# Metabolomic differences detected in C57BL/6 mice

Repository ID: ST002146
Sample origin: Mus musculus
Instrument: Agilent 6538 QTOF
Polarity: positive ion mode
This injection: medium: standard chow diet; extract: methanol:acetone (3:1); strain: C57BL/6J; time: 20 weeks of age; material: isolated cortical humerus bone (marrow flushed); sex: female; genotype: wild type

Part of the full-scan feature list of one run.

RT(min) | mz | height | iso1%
22.94 | 939.786 | 1.3e3 | -
22.96 | 336.925 | 8.2e3 | -
22.96 | 404.912 | 7.1e3 | -
22.96 | 750.783 | 3.0e3 | -
22.96 | 684.795 | 2.3e3 | -
22.96 | 981.765 | 1.9e3 | 59
22.96 | 616.813 | 1.8e3 | -
22.96 | 708.810 | 1.6e3 | -
22.96 | 1116.727 | 1.4e3 | 105
22.96 | 406.944 | 1.4e3 | -
22.96 | 480.834 | 1.4e3 | -
22.96 | 567.882 | 1.4e3 | -
22.96 | 1226.693 | 1.3e3 | -
22.98 | 437.190 | 4.5e3 | -
22.98 | 598.842 | 4.2e3 | -
22.98 | 854.816 | 2.8e3 | -
22.98 | 109.081 | 2.4e3 | -
22.98 | 355.279 | 1.7e3 | -
22.98 | 499.901 | 1.5e3 | -
22.98 | 413.261 | 1.4e3 | -
22.98 | 217.923 | 1.3e3 | -
23.01 | 954.746 | 2.4e3 | -
23.01 | 268.262 | 1.7e3 | -
23.01 | 1160.696 | 1.4e3 | -
23.01 | 567.891 | 1.3e3 | -
23.03 | 291.116 | 2.2e3 | -
23.03 | 190.039 | 1.5e3 | -
23.05 | 776.790 | 1.6e3 | -
23.05 | 804.829 | 1.5e3 | -
23.05 | 860.745 | 1.4e3 | -
23.05 | 1158.705 | 1.4e3 | -
23.07 | 161.018 | 2.4e3 | -
23.07 | 616.804 | 1.4e3 | -
23.07 | 317.116 | 1.3e3 | -
23.07 | 190.155 | 1.3e3 | -
23.07 | 333.150 | 1.3e3 | -
23.10 | 1008.787 | 1.6e3 | -
23.10 | 998.752 | 1.5e3 | -
23.10 | 956.765 | 1.4e3 | -
23.10 | 588.807 | 1.4e3 | -
